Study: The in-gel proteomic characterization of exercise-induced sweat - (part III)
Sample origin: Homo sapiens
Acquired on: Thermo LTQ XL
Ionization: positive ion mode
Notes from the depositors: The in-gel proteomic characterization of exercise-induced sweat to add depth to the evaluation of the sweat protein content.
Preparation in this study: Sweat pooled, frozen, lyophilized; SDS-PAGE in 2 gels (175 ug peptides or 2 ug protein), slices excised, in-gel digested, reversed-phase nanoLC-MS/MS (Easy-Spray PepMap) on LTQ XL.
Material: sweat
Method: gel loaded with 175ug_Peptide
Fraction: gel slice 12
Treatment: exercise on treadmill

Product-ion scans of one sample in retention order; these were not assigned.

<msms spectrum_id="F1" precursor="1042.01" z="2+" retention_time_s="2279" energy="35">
<productMz>878.46 961.89 988.75 991.64 997.54 1023.01 1023.77 1024.63 1120.57 1205.42</productMz>
<intensity>425 281 491 532 1000 292 352 415 413 272</intensity>
</msms>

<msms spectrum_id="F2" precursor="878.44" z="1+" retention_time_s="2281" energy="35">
<productMz>761.30 763.71 765.53 833.55 842.01 843.36 850.49 859.61 860.44 861.48</productMz>
<intensity>141 186 505 194 146 179 716 325 965 1000</intensity>
</msms>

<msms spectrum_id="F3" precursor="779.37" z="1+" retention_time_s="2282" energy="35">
<productMz>480.24 551.25 664.36 666.31 734.30 744.33 751.40 760.85 761.58 762.49</productMz>
<intensity>203 309 389 455 199 201 383 873 1000 761</intensity>
</msms>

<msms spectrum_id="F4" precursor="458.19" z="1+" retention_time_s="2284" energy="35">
<productMz>345.16 413.16 414.12 415.11 423.13 429.63 430.26 439.58 440.21 441.16</productMz>
<intensity>1000 253 257 583 240 233 754 640 980 603</intensity>
</msms>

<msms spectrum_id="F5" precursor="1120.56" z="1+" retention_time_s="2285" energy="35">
<productMz>878.40 991.80 1007.61 1021.61 1075.13 1084.75 1092.50 1101.67 1102.62 1103.60</productMz>
<intensity>185 186 611 360 183 190 580 542 1000 706</intensity>
</msms>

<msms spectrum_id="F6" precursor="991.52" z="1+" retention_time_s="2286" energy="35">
<productMz>860.55 876.67 877.98 878.65 927.75 946.44 963.51 972.94 973.70 974.59</productMz>
<intensity>288 241 256 714 308 237 616 589 929 1000</intensity>
</msms>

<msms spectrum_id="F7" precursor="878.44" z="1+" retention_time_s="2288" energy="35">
<productMz>551.30 763.72 764.94 765.59 833.79 843.57 850.45 859.57 860.47 861.38</productMz>
<intensity>144 218 223 336 144 163 530 382 732 1000</intensity>
</msms>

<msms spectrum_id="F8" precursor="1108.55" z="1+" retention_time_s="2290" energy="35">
<productMz>627.45 644.43 882.53 937.36 1063.68 1064.70 1080.51 1089.52 1090.58 1091.51</productMz>
<intensity>189 587 245 207 200 190 224 475 766 1000</intensity>
</msms>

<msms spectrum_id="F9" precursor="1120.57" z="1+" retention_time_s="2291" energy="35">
<productMz>878.60 1005.68 1006.75 1007.52 1021.51 1092.74 1093.40 1101.58 1102.55 1103.62</productMz>
<intensity>220 166 138 645 170 403 134 181 1000 802</intensity>
</msms>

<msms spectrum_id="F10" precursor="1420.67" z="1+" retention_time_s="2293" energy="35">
<productMz>1289.34 1291.78 1307.67 1375.60 1384.57 1385.75 1392.58 1402.60 1403.49 1404.10</productMz>
<intensity>175 180 504 199 181 135 369 981 1000 180</intensity>
</msms>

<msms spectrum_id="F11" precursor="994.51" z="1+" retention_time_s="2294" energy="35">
<productMz>881.57 949.86 950.78 958.01 958.73 959.64 966.47 975.66 976.49 977.59</productMz>
<intensity>134 149 150 184 196 129 418 439 1000 687</intensity>
</msms>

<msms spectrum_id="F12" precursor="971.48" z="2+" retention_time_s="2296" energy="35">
<productMz>840.10 848.70 878.53 896.19 905.08 950.34 952.77 953.39 954.15 1120.61</productMz>
<intensity>363 727 623 528 1000 347 408 484 525 433</intensity>
</msms>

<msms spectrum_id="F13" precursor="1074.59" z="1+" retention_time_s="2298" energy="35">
<productMz>685.03 798.39 815.30 846.78 959.80 1038.30 1041.64 1055.60 1056.55 1057.67</productMz>
<intensity>306 647 385 521 653 347 935 755 1000 478</intensity>
</msms>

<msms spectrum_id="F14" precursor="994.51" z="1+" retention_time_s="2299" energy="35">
<productMz>530.16 880.23 950.46 957.83 958.63 965.66 966.58 975.77 976.60 977.53</productMz>
<intensity>172 205 335 175 339 169 354 583 1000 587</intensity>
</msms>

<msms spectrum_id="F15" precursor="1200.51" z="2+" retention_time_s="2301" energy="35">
<productMz>721.58 1039.46 1040.64 1041.97 1126.57 1182.25 1182.90 1183.66 1588.73 1589.60</productMz>
<intensity>365 267 279 423 351 1000 458 347 361 245</intensity>
</msms>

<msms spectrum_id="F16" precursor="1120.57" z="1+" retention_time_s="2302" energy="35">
<productMz>860.42 878.61 989.89 991.67 1006.98 1007.59 1084.08 1092.69 1102.39 1103.45</productMz>
<intensity>161 159 139 148 139 397 248 628 1000 778</intensity>
</msms>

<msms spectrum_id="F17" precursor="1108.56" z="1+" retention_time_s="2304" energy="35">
<productMz>644.33 763.45 781.27 993.74 1063.16 1065.00 1080.62 1089.88 1090.72 1091.70</productMz>
<intensity>460 232 240 218 216 302 252 1000 877 879</intensity>
</msms>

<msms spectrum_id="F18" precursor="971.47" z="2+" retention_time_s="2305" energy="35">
<productMz>840.22 848.81 878.45 896.29 905.21 952.85 953.67 1120.51 1121.58 1548.74</productMz>
<intensity>596 979 654 656 1000 700 857 568 315 282</intensity>
</msms>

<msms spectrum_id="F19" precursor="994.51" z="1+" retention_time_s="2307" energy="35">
<productMz>880.42 881.41 949.72 950.66 958.64 965.83 966.72 975.70 976.43 977.53</productMz>
<intensity>107 161 136 136 217 134 271 393 1000 611</intensity>
</msms>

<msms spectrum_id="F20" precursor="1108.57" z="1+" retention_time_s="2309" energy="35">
<productMz>465.27 627.34 644.35 763.33 1063.60 1073.54 1080.75 1089.67 1090.48 1091.47</productMz>
<intensity>144 202 504 202 194 159 279 559 691 1000</intensity>
</msms>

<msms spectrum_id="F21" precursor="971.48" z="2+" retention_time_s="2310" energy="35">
<productMz>839.86 848.39 849.13 878.40 896.91 905.04 952.88 953.58 954.25 1120.67</productMz>
<intensity>511 675 510 518 620 1000 576 779 639 470</intensity>
</msms>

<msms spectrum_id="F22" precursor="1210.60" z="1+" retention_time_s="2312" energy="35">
<productMz>1109.82 1148.56 1165.81 1166.64 1173.51 1174.64 1182.76 1191.52 1192.57 1193.61</productMz>
<intensity>106 114 336 238 156 183 148 920 1000 306</intensity>
</msms>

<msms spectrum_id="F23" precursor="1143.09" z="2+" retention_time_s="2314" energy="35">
<productMz>846.53 882.54 910.62 1124.30 1125.17 1126.08 1438.69 1818.75 1819.78 1820.91</productMz>
<intensity>348 329 395 886 1000 402 349 544 629 353</intensity>
</msms>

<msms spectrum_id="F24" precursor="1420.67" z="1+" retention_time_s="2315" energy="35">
<productMz>878.40 890.43 1307.16 1376.84 1384.00 1385.85 1389.88 1402.06 1402.89 1403.91</productMz>
<intensity>177 141 172 176 212 199 159 218 1000 954</intensity>
</msms>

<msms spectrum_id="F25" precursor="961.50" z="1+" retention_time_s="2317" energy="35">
<productMz>617.57 667.33 684.34 685.27 702.24 798.16 846.21 897.49 943.19 944.35</productMz>
<intensity>322 409 347 658 870 531 481 352 1000 529</intensity>
</msms>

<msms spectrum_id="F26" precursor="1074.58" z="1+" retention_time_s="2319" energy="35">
<productMz>683.20 685.08 798.38 846.54 911.36 1030.85 1055.33 1056.30 1057.02 1057.73</productMz>
<intensity>266 295 219 594 210 245 234 1000 279 219</intensity>
</msms>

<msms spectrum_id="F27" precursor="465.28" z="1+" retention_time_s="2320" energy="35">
<productMz>352.31 371.01 380.15 419.20 421.15 437.24 445.03 447.04 448.01 465.03</productMz>
<intensity>68 84 112 73 145 304 85 1000 140 73</intensity>
</msms>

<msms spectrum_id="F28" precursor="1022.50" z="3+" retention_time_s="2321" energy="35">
<productMz>725.29 838.41 907.80 951.50 1003.64 1004.52 1057.87 1113.89 1170.88 1214.35</productMz>
<intensity>869 352 325 376 854 858 817 464 1000 322</intensity>
</msms>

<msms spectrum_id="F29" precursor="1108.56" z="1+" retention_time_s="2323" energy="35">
<productMz>643.95 644.55 1063.71 1072.85 1076.13 1080.39 1088.08 1089.70 1090.65 1091.52</productMz>
<intensity>289 354 259 235 161 249 168 518 897 1000</intensity>
</msms>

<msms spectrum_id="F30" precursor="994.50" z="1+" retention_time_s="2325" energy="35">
<productMz>857.93 880.06 881.45 950.63 957.68 958.37 966.66 975.78 976.60 977.54</productMz>
<intensity>184 342 245 201 216 206 193 771 1000 827</intensity>
</msms>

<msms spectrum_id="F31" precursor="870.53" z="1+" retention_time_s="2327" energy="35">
<productMz>498.17 593.42 611.31 748.01 755.57 756.60 823.81 833.83 851.96 852.82</productMz>
<intensity>177 245 302 241 235 149 240 156 1000 496</intensity>
</msms>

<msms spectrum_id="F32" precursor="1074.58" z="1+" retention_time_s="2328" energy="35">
<productMz>683.14 702.35 815.44 846.44 959.76 1009.92 1037.93 1042.14 1055.42 1056.44</productMz>
<intensity>242 286 359 574 320 321 287 468 1000 995</intensity>
</msms>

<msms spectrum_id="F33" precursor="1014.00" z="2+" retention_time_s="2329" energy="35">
<productMz>878.48 896.69 904.83 962.24 991.71 994.95 995.74 996.63 1120.31 1148.60</productMz>
<intensity>283 431 439 308 427 314 1000 680 325 323</intensity>
</msms>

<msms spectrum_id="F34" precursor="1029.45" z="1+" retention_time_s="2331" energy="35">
<productMz>894.31 915.35 938.56 982.59 984.32 985.61 1001.47 1010.94 1011.78 1012.76</productMz>
<intensity>231 134 712 133 243 1000 503 833 594 247</intensity>
</msms>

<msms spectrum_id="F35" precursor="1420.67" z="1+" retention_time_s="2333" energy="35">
<productMz>991.60 1120.80 1307.71 1321.56 1375.72 1390.18 1392.72 1401.58 1402.59 1403.67</productMz>
<intensity>116 135 113 291 136 199 314 125 775 1000</intensity>
</msms>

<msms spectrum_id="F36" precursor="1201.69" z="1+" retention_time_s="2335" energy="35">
<productMz>758.47 826.48 940.65 1141.79 1157.60 1165.54 1171.82 1183.05 1183.76 1184.74</productMz>
<intensity>128 137 188 271 177 156 251 229 1000 427</intensity>
</msms>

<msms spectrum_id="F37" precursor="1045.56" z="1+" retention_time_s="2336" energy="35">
<productMz>758.64 1001.17 1001.77 1009.60 1010.41 1015.73 1022.38 1026.79 1027.70 1028.67</productMz>
<intensity>193 131 178 88 166 273 83 341 1000 513</intensity>
</msms>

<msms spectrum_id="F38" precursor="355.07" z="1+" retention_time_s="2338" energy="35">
<productMz>267.13 270.15 284.98 291.16 310.28 311.08 326.93 336.31 337.05 338.07</productMz>
<intensity>1000 67 137 79 58 78 75 161 600 89</intensity>
</msms>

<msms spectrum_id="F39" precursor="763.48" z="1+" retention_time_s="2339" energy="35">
<productMz>649.09 650.43 701.50 719.42 724.73 727.14 735.57 742.86 744.99 745.88</productMz>
<intensity>137 163 82 239 85 174 235 164 1000 420</intensity>
</msms>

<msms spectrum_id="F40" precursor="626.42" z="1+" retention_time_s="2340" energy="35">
<productMz>513.23 531.78 532.84 566.89 582.29 589.98 606.00 607.41 608.31 609.17</productMz>
<intensity>73 78 88 75 199 158 92 128 1000 147</intensity>
</msms>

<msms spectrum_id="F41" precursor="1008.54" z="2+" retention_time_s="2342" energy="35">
<productMz>836.84 932.58 933.66 951.35 971.53 990.75 991.52 1045.65 1084.58 1201.69</productMz>
<intensity>1000 469 235 870 405 416 534 443 191 430</intensity>
</msms>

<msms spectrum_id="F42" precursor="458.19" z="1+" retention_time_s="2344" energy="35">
<productMz>230.16 345.07 413.19 414.18 415.03 423.17 429.56 430.29 440.04 441.14</productMz>
<intensity>182 968 255 207 356 194 185 872 1000 520</intensity>
</msms>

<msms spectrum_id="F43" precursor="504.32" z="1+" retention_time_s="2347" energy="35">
<productMz>245.04 260.23 411.16 460.18 461.01 463.04 467.93 485.39 486.08 487.09</productMz>
<intensity>235 226 127 163 247 126 150 354 1000 493</intensity>
</msms>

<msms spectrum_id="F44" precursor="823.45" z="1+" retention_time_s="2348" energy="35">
<productMz>700.87 709.01 779.21 787.36 794.87 795.65 803.06 805.00 805.63 806.46</productMz>
<intensity>156 188 147 304 173 416 178 1000 708 180</intensity>
</msms>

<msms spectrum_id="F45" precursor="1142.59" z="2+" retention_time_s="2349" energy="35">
<productMz>846.67 909.94 938.58 1029.01 1106.32 1124.16 1125.08 1438.81 1818.78 1819.78</productMz>
<intensity>333 340 310 235 252 1000 426 263 292 406</intensity>
</msms>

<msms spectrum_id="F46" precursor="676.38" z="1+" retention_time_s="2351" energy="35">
<productMz>465.29 582.98 616.61 630.04 640.05 641.02 648.56 657.08 658.11 659.17</productMz>
<intensity>198 154 107 102 290 122 163 144 1000 197</intensity>
</msms>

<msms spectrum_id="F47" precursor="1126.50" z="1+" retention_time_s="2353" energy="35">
<productMz>721.50 934.36 982.46 1011.90 1091.20 1096.42 1105.05 1107.65 1108.65 1109.58</productMz>
<intensity>104 115 151 131 229 176 137 454 1000 408</intensity>
</msms>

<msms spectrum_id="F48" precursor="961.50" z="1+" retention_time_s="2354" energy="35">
<productMz>571.15 589.26 617.53 684.60 685.41 702.15 798.39 846.53 942.97 944.53</productMz>
<intensity>379 425 544 524 806 828 561 874 1000 938</intensity>
</msms>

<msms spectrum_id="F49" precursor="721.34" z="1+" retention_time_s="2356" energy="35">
<productMz>472.16 529.30 607.01 627.94 677.02 684.98 686.22 702.42 703.26 704.43</productMz>
<intensity>93 99 248 112 111 124 170 149 1000 426</intensity>
</msms>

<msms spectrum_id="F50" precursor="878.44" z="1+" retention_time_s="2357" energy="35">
<productMz>763.59 765.52 833.42 841.87 849.97 850.57 857.71 859.58 860.50 861.44</productMz>
<intensity>167 424 177 300 166 540 178 414 1000 960</intensity>
</msms>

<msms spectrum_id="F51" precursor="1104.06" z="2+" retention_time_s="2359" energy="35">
<productMz>1030.93 1038.72 1039.71 1046.98 1047.81 1054.79 1081.47 1086.33 1087.13 1090.12</productMz>
<intensity>262 455 311 383 686 392 485 992 1000 413</intensity>
</msms>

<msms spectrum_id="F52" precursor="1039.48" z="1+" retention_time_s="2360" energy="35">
<productMz>676.17 733.43 916.72 924.87 1003.02 1004.63 1016.41 1020.36 1021.44 1022.40</productMz>
<intensity>148 152 130 135 138 141 125 206 1000 469</intensity>
</msms>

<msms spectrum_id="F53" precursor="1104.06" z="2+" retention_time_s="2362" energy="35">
<productMz>1038.55 1039.51 1045.80 1047.95 1054.87 1073.04 1082.04 1086.20 1087.08 1090.38</productMz>
<intensity>167 401 175 705 343 146 229 321 1000 373</intensity>
</msms>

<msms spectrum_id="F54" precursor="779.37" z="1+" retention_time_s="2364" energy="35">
<productMz>480.31 551.28 664.52 666.36 734.39 744.48 751.48 760.63 761.44 762.37</productMz>
<intensity>326 323 522 385 174 258 367 393 994 1000</intensity>
</msms>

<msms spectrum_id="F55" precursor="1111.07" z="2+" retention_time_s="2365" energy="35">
<productMz>1045.59 1046.64 1054.44 1055.20 1061.90 1088.79 1092.93 1093.82 1094.69 1097.11</productMz>
<intensity>172 245 304 208 180 218 381 1000 312 176</intensity>
</msms>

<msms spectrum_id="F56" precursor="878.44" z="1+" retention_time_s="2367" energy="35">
<productMz>763.79 764.84 765.58 833.56 842.24 843.40 850.44 859.82 860.59 861.53</productMz>
<intensity>175 245 381 188 154 184 562 541 1000 909</intensity>
</msms>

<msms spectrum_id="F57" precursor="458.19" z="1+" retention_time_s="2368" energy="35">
<productMz>345.18 414.19 415.06 421.98 423.14 429.60 430.30 439.49 440.13 441.08</productMz>
<intensity>714 179 643 228 231 185 533 486 1000 510</intensity>
</msms>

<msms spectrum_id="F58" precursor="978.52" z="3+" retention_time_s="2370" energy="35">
<productMz>806.25 913.59 914.53 920.73 934.52 941.82 951.74 958.90 959.71 960.49</productMz>
<intensity>401 920 703 342 433 313 522 361 636 1000</intensity>
</msms>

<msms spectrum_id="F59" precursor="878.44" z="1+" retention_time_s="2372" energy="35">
<productMz>761.43 763.76 764.83 765.57 832.08 833.55 850.50 859.25 860.33 861.55</productMz>
<intensity>106 178 161 225 128 129 346 176 1000 479</intensity>
</msms>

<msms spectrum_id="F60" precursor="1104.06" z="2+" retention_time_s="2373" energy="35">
<productMz>989.47 1039.20 1047.73 1055.03 1072.84 1081.75 1086.00 1086.97 1087.77 1090.46</productMz>
<intensity>253 310 581 275 204 404 544 1000 294 429</intensity>
</msms>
